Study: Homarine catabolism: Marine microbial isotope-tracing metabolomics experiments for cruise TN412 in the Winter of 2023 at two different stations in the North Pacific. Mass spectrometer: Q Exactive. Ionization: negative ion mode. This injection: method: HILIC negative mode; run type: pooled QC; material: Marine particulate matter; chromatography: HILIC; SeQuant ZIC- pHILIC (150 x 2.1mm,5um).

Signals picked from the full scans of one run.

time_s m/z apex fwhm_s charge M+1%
549 119.048 7.2e4 27 - -
549 149.054 7.2e4 16 - -
549 215.105 7.2e4 10 - -
549 125.071 6.9e4 21 - -
549 139.062 6.8e4 21 - -
549 122.966 6.8e4 10 - -
549 219.088 6.5e4 8 - -
549 257.116 6.5e4 15 - -
549 149.082 6.3e4 21 - -
549 126.066 6.3e4 6 - -
549 207.088 6.2e4 14 - -
549 154.947 5.9e4 14 - -
549 80.024 5.6e4 14 - -
549 215.093 5.5e4 16 - -
549 96.019 4.6e4 7 - -
549 110.071 4.6e4 9 - -
550 154.061 7.4e4 8 - -
550 212.017 4.9e4 44 - -
550 176.093 4.8e4 7 - -
551 134.981 8.6e4 49 - -
551 123.030 6.2e4 16 - -
551 226.073 5.2e4 27 - -
551 101.023 4.9e4 16 - -
551 148.112 4.8e4 8 - -
552 214.081 1.9e5 50 - -
552 238.949 5.3e4 55 - -
553 227.105 7.2e4 20 - -
553 157.011 5.2e4 16 - -
553 131.060 4.9e4 26 - -
553 251.105 4.8e4 12 - -
555 241.084 6.7e4 47 - -
557 172.976 1.1e5 35 - -
557 190.974 8.5e4 20 - -
557 116.071 8.1e4 15 - -
557 253.093 7.3e4 13 - -
557 61.027 6.9e4 21 - -
557 93.028 5.7e4 36 - -
557 61.004 5.6e4 6 - -
557 181.051 4.5e4 14 - -
557 198.956 6.7e4 45 - -
557 269.116 4.8e4 5 - -
559 121.040 2.9e5 14 - -
559 61.001 2.6e5 6 - -
559 216.089 1.7e5 21 - -
559 117.020 1.3e5 23 - -
559 133.984 9.2e4 18 - -
559 182.047 6.8e4 8 - -
559 172.051 6.6e4 18 - -
559 223.074 6.5e4 7 - -
559 131.043 6.2e4 15 - -
559 188.082 6.0e4 11 - -
559 187.073 5.3e4 20 - -
559 224.094 5.3e4 14 - -
559 137.071 4.8e4 15 - -
559 170.072 4.7e4 7 - -
559 129.045 4.7e4 12 - -
559 235.121 4.6e4 12 - -
560 132.983 3.1e5 42 - -
560 102.055 1.1e5 11 - -
560 129.091 5.3e4 19 - -
560 192.972 5.1e4 10 - -
561 172.070 8.3e4 20 - -
561 229.084 7.3e4 16 - -
561 162.030 6.3e4 31 - -
561 170.047 5.3e4 26 - -
561 219.088 4.9e4 7 - -
561 134.054 4.9e4 8 - -
562 61.036 7.1e4 13 - -
562 108.044 5.1e4 34 - -
562 119.035 4.9e4 25 - -
562 101.023 4.8e4 6 - -
563 97.003 4.8e4 16 - -
564 108.056 2.1e5 30 - -
564 151.025 7.2e4 13 - -
564 119.043 5.3e4 18 - -
564 215.068 5.3e4 21 - -
566 197.083 6.2e4 12 - -
566 168.077 4.8e4 7 - -
567 115.075 1.7e5 115 - -
567 208.110 6.5e4 9 - -
568 121.029 8.5e4 84 - -
568 305.679 5.9e4 9 - -
570 391.667 1.6e5 7 - -
570 294.689 1.5e5 16 - -
570 389.669 1.2e5 11 - -
570 298.686 9.0e4 26 - -
570 267.920 6.6e4 8 - -
571 61.027 7.7e4 61 - -
571 218.896 6.1e4 10 - -
572 160.842 2.3e5 19 - -
572 265.922 1.3e5 14 - -
572 136.908 4.7e4 8 - -
573 243.100 7.2e4 7 - -
573 126.030 7.1e4 18 - -
574 198.824 8.0e4 22 - -
574 110.024 7.8e4 8 - -
574 99.055 6.4e4 9 - -
575 375.605 2.0e5 6 - -
575 296.687 1.8e5 19 - -
575 91.021 1.6e5 86 - -
